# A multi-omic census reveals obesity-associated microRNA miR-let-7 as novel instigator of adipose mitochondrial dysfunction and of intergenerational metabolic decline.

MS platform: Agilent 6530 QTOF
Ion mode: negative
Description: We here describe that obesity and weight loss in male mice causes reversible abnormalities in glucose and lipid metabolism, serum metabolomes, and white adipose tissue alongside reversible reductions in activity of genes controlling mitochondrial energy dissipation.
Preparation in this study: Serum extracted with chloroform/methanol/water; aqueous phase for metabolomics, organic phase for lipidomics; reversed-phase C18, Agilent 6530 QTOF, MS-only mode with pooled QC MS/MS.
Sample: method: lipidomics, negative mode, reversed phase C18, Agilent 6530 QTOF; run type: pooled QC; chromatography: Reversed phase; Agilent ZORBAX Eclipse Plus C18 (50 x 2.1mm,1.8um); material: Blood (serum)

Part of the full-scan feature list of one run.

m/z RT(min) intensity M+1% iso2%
306.217 13.24 1.2e3 - -
422.127 13.25 1.5e3 - -
150.999 13.26 1.3e3 - -
895.011 13.26 1.3e3 - -
363.986 13.26 1.2e3 - -
930.978 13.26 1.2e3 - -
1003.029 13.26 1.1e3 - -
520.907 13.27 2.1e3 - -
792.860 13.27 1.5e3 - -
656.885 13.27 1.5e3 - -
325.182 13.27 1.4e3 - -
179.062 13.27 1.1e3 - -
447.016 13.28 3.2e3 - -
283.032 13.28 3.1e3 - -
469.203 13.28 2.7e3 - -
523.000 13.28 2.1e3 - -
233.030 13.28 1.3e3 - -
286.183 13.28 1.2e3 - -
209.005 13.28 1.6e3 - -
373.201 13.28 1.3e3 - -
374.997 13.28 1.3e3 - -
101.000 13.29 2.2e3 - -
711.020 13.30 1.3e3 - -
400.146 13.30 1.3e3 - -
159.077 13.31 2.8e3 - -
636.013 13.31 1.8e3 - -
359.185 13.31 1.5e3 - -
538.025 13.31 1.2e3 - -
212.102 13.31 1.2e3 - -
520.967 13.32 2.4e3 - -
146.970 13.32 1.3e3 - -
997.008 13.33 1.4e3 - -
478.988 13.33 1.3e3 - -
896.996 13.33 1.3e3 - -
384.171 13.33 1.1e3 - -
610.993 13.33 2.6e3 30 -
440.997 13.33 2.0e3 - -
676.982 13.34 1.1e3 - -
233.028 13.35 1.2e3 - -
139.009 13.35 1.2e3 - -
181.066 13.36 1.4e3 - -
174.002 13.36 1.2e3 - -
693.005 13.37 2.2e3 - -
620.028 13.37 1.4e3 - -
745.020 13.37 1.3e3 - -
261.136 13.38 1.3e3 - -
370.007 13.38 1.3e3 - -
1060.999 13.38 1.2e3 - -
159.076 13.38 2.7e3 - -
375.178 13.38 2.0e3 - -
613.017 13.38 1.4e3 - -
101.018 13.39 1.8e3 - -
198.038 13.39 1.2e3 - -
827.030 13.39 1.1e3 - -
337.230 13.40 1.3e3 - -
527.993 13.40 1.2e3 - -
423.121 13.41 1.4e3 - -
195.084 13.41 1.2e3 - -
155.000 13.42 2.5e3 - -
253.030 13.42 2.0e3 - -
217.121 13.42 1.6e3 - -
142.116 13.42 1.3e3 - -
449.018 13.42 1.3e3 - -
594.975 13.42 1.2e3 - -
150.997 13.42 1.2e3 - -
384.176 13.42 1.1e3 - -
469.202 13.42 3.0e3 - -
307.030 13.42 2.1e3 - -
139.006 13.42 1.5e3 - -
202.033 13.42 1.3e3 - -
374.999 13.42 1.2e3 - -
367.027 13.42 1.2e3 - -
456.998 13.43 1.5e3 - -
353.205 13.43 1.4e3 - -
447.012 13.44 2.8e3 33 48
155.029 13.44 2.0e3 - -
358.993 13.44 1.9e3 - -
282.251 13.44 1.8e3 - -
203.101 13.44 1.5e3 - -
240.097 13.45 2.9e3 - -
895.013 13.45 1.5e3 - -
997.013 13.45 1.3e3 - -
1079.010 13.47 1.1e3 - -
644.977 13.47 1.1e3 - -
179.062 13.47 1.3e3 - -
309.173 13.49 1.7e3 - -
520.906 13.49 1.3e3 - -
270.091 13.49 1.3e3 - -
363.137 13.49 1.3e3 - -
423.116 13.49 1.2e3 - -
531.011 13.50 1.5e3 - -
538.021 13.50 1.2e3 - -
271.086 13.51 2.0e3 - -
793.012 13.51 1.4e3 - -
367.027 13.51 1.2e3 - -
365.029 13.52 2.7e3 - -
256.236 13.52 1.8e3 - -
449.016 13.52 1.4e3 - -
155.077 13.52 1.1e3 - -
327.115 13.52 1.1e3 - -
446.981 13.52 2.7e3 - -
209.006 13.52 1.5e3 - -
1080.986 13.52 1.3e3 - -
691.998 13.52 1.2e3 - -
311.166 13.54 1.9e3 - -
374.995 13.54 1.1e3 - -
447.030 13.55 3.0e3 - -
171.097 13.56 1.1e3 - -
159.076 13.57 3.0e3 - -
359.183 13.57 1.3e3 - -
666.957 13.57 1.1e3 - -
769.012 13.57 1.1e3 - -
338.936 13.57 1.1e3 - -
394.976 13.57 1.1e3 - -
529.003 13.57 2.5e3 - -
325.182 13.57 1.5e3 - -
478.990 13.57 1.2e3 - -
447.016 13.58 3.2e3 - -
560.990 13.58 1.4e3 - -
370.010 13.58 1.4e3 - -
523.330 13.58 1.2e3 - -
212.097 13.58 1.1e3 - -
851.012 13.58 1.1e3 - -
382.133 13.59 1.4e3 - -
102.934 13.59 1.1e3 - -
101.000 13.60 2.8e3 - -
198.039 13.60 1.1e3 - -
363.249 13.60 1.1e3 - -
702.027 13.61 1.4e3 - -
286.185 13.61 1.2e3 - -
373.204 13.61 1.2e3 - -
146.968 13.62 1.6e3 - -
739.012 13.62 1.1e3 - -
512.352 13.62 1.2e3 - -
197.963 13.63 1.5e3 - -
139.005 13.63 1.4e3 - -
921.037 13.63 1.4e3 - -
732.999 13.63 1.1e3 - -
568.992 13.64 1.3e3 - -
212.102 13.64 1.2e3 - -
353.209 13.64 1.2e3 - -
897.003 13.64 1.1e3 - -
101.017 13.65 1.9e3 - -
581.392 13.65 1.3e3 - -
200.973 13.65 1.1e3 - -
941.014 13.65 1.1e3 - -
181.069 13.66 1.2e3 - -
139.009 13.67 1.5e3 - -
203.034 13.67 1.4e3 - -
1101.006 13.67 1.4e3 - -
221.001 13.67 1.2e3 - -
522.998 13.67 1.9e3 - -
1340.992 13.67 1.2e3 - -
1648.992 13.67 1.1e3 - -
529.007 13.68 2.3e3 - -
375.178 13.68 1.8e3 - -
745.027 13.68 1.6e3 - -
217.121 13.68 1.5e3 - -
102.933 13.69 1.3e3 - -
101.041 13.69 1.2e3 - -
745.039 13.70 1.7e3 - -
446.200 13.70 1.4e3 - -
289.017 13.71 1.4e3 - -
303.000 13.71 1.4e3 - -
1003.028 13.71 1.3e3 - -
531.020 13.71 1.2e3 - -
520.963 13.71 2.0e3 - -
457.001 13.71 1.4e3 - -
404.993 13.71 1.2e3 - -
769.003 13.72 1.6e3 - -
359.185 13.72 1.2e3 - -
551.217 13.73 2.8e3 - -
225.996 13.73 1.9e3 - -
800.021 13.73 1.3e3 - -
1080.987 13.73 1.2e3 - -
611.004 13.74 2.6e3 24 -
547.016 13.74 1.2e3 - -
933.002 13.74 1.1e3 - -
449.017 13.75 1.6e3 - -
465.015 13.75 1.3e3 - -
311.166 13.76 1.8e3 - -
325.179 13.76 1.1e3 - -
445.990 13.76 1.4e3 - -
609.996 13.76 1.3e3 - -
947.023 13.76 1.3e3 - -
400.144 13.76 1.3e3 - -
827.027 13.76 1.1e3 - -
365.027 13.77 2.7e3 - -
422.130 13.77 1.7e3 - -
896.996 13.77 1.3e3 - -
212.100 13.77 1.2e3 - -
270.090 13.78 1.2e3 - -
181.066 13.78 1.2e3 - -
283.032 13.79 3.0e3 - -
337.229 13.79 1.3e3 - -
220.999 13.79 1.3e3 - -
325.182 13.80 1.4e3 - -
384.174 13.80 1.2e3 - -
447.031 13.81 2.9e3 - -
613.012 13.81 1.9e3 - -
253.033 13.81 1.8e3 - -
486.990 13.81 1.3e3 - -
1029.028 13.81 1.2e3 - -
363.989 13.81 1.1e3 - -
100.998 13.81 2.4e3 - -
202.031 13.81 1.2e3 - -
523.003 13.82 1.9e3 - -
531.017 13.82 1.3e3 - -
370.014 13.82 1.1e3 - -
309.178 13.82 1.1e3 - -
384.934 13.82 1.1e3 - -
294.177 13.83 1.1e3 - -
529.033 13.84 1.9e3 - -
241.094 13.84 1.5e3 - -
745.028 13.84 1.5e3 - -
963.030 13.84 1.1e3 - -
456.998 13.86 1.5e3 - -
656.884 13.86 1.3e3 - -
202.034 13.86 1.2e3 - -
198.040 13.86 1.2e3 - -
358.998 13.86 2.3e3 - -
792.857 13.86 1.4e3 - -
620.028 13.86 1.3e3 - -
594.980 13.86 1.1e3 - -
327.110 13.86 1.1e3 - -
361.121 13.86 1.1e3 - -
382.134 13.87 1.3e3 - -
171.097 13.87 1.2e3 - -
528.985 13.89 2.4e3 - -
179.059 13.89 1.4e3 - -
568.996 13.89 1.3e3 - -
449.023 13.89 1.3e3 - -
101.002 13.90 2.5e3 - -
169.060 13.90 1.6e3 - -
233.030 13.90 1.6e3 - -
353.209 13.90 1.4e3 - -
367.030 13.90 1.1e3 - -
400.142 13.90 1.1e3 - -
447.019 13.91 3.2e3 - -
139.007 13.91 1.5e3 - -
239.003 13.91 1.3e3 - -
401.131 13.91 1.1e3 - -
827.018 13.91 1.1e3 - -
523.329 13.91 1.3e3 - -
1024.030 13.91 1.2e3 - -
1059.016 13.91 1.1e3 - -
657.016 13.91 1.1e3 - -
997.013 13.92 1.5e3 - -
99.006 13.92 1.3e3 - -
181.070 13.92 1.2e3 - -
529.002 13.94 2.7e3 - -
793.017 13.94 1.2e3 - -
169.062 13.94 1.2e3 - -
102.936 13.94 1.2e3 - -
456.028 13.94 1.1e3 - -
282.251 13.95 1.8e3 - -
146.969 13.95 1.3e3 - -
423.119 13.95 1.1e3 - -
465.013 13.96 1.4e3 - -
881.030 13.96 1.2e3 - -
289.019 13.96 1.4e3 - -
977.019 13.96 1.3e3 - -
198.045 13.97 1.1e3 - -
449.025 13.98 1.4e3 - -
560.991 13.98 1.3e3 - -
363.248 13.98 1.3e3 - -
195.083 13.98 1.2e3 - -
799.036 13.99 1.8e3 - -
859.015 13.99 1.4e3 - -
792.861 13.99 1.4e3 - -
384.933 13.99 1.2e3 - -
370.011 13.99 1.1e3 - -
311.164 14.00 1.9e3 - -
978.995 14.00 1.3e3 - -
253.031 14.00 2.1e3 - -
478.988 14.00 1.3e3 - -
327.110 14.00 1.2e3 - -
203.030 14.01 1.8e3 - -
531.011 14.01 1.4e3 - -
1080.981 14.01 1.3e3 - -
676.988 14.01 1.2e3 - -
203.102 14.02 1.4e3 - -
857.008 14.02 1.4e3 - -
449.016 14.02 1.4e3 - -
657.017 14.02 1.2e3 - -
445.986 14.02 1.1e3 - -
209.005 14.03 1.6e3 - -
309.170 14.03 1.2e3 - -
146.972 14.04 1.2e3 - -
627.220 14.04 1.1e3 - -
775.009 14.05 1.8e3 - -
203.033 14.05 1.6e3 - -
881.035 14.05 1.5e3 - -
341.107 14.05 1.7e3 - -
422.992 14.05 1.4e3 - -
739.014 14.05 1.1e3 - -
100.999 14.06 2.3e3 - -
594.976 14.06 1.3e3 - -
238.998 14.06 1.2e3 - -
155.078 14.06 1.1e3 - -
159.076 14.07 2.9e3 - -
676.982 14.07 1.1e3 - -
613.010 14.08 2.0e3 - -
538.027 14.08 1.2e3 - -
261.136 14.08 1.2e3 - -
611.003 14.09 2.8e3 - -
939.004 14.09 1.5e3 - -
512.352 14.09 1.2e3 - -
285.031 14.10 1.1e3 - -
142.115 14.10 1.4e3 - -
169.060 14.10 1.2e3 - -
724.995 14.11 1.8e3 - -
449.021 14.11 1.4e3 - -
527.992 14.11 1.3e3 - -
547.015 14.11 1.2e3 - -
404.992 14.11 1.1e3 - -
113.070 14.13 3.0e3 - -
745.031 14.13 1.7e3 - -
301.006 14.15 1.5e3 - -
1143.003 14.15 1.2e3 - -
233.032 14.15 1.1e3 - -
217.121 14.16 1.4e3 - -
733.002 14.16 1.4e3 - -
875.015 14.16 1.1e3 - -
309.176 14.16 1.1e3 - -
299.147 14.18 1.2e3 - -
1177.782 14.18 1.1e3 - -
609.995 14.19 1.4e3 - -
792.863 14.19 1.3e3 - -
666.958 14.19 1.2e3 - -
325.182 14.20 1.3e3 - -
456.025 14.20 1.2e3 - -
203.029 14.20 1.8e3 - -
1080.991 14.20 1.2e3 - -
241.095 14.21 1.4e3 - -
389.287 14.21 1.2e3 - -
253.032 14.22 1.9e3 - -
547.020 14.22 1.2e3 - -
594.988 14.22 1.1e3 - -
309.171 14.23 1.2e3 - -
793.022 14.24 1.1e3 - -
422.133 14.25 1.2e3 - -
446.203 14.25 1.4e3 - -
827.035 14.25 1.3e3 - -
241.093 14.25 1.3e3 - -
978.992 14.25 1.1e3 - -
687.003 14.26 2.1e3 - -
270.089 14.26 1.3e3 - -
239.001 14.26 1.3e3 - -
301.010 14.27 1.3e3 - -
374.994 14.27 1.1e3 - -
307.998 14.28 1.8e3 - -
848.993 14.28 1.6e3 - -
198.044 14.28 1.2e3 - -
363.248 14.28 1.1e3 - -
445.987 14.29 1.4e3 - -
337.231 14.30 1.2e3 - -
888.999 14.30 1.2e3 - -
383.014 14.30 1.1e3 - -
745.038 14.31 1.9e3 - -
253.030 14.31 1.8e3 - -
289.020 14.31 1.4e3 - -
181.069 14.31 1.2e3 - -
612.309 14.32 1.7e3 - -
422.130 14.33 1.5e3 - -
613.011 14.34 1.9e3 - -
997.020 14.34 1.2e3 - -
702.023 14.34 1.1e3 - -
478.991 14.34 1.1e3 - -
792.855 14.35 1.2e3 - -
356.969 14.35 1.1e3 - -
799.041 14.36 2.1e3 - -
139.006 14.36 1.2e3 - -
739.007 14.36 1.1e3 - -
217.121 14.37 1.5e3 - -
337.231 14.37 1.3e3 - -
159.076 14.38 2.8e3 - -
529.010 14.38 2.6e3 - -
271.084 14.38 1.8e3 - -
301.010 14.38 1.3e3 - -
851.002 14.39 1.3e3 - -
195.083 14.39 1.1e3 - -
422.136 14.40 1.3e3 - -
101.042 14.40 1.1e3 - -
446.199 14.41 1.2e3 - -
270.087 14.42 1.5e3 - -
241.088 14.42 1.3e3 - -
512.350 14.42 1.1e3 - -
404.994 14.42 1.1e3 - -
611.002 14.45 3.2e3 - -
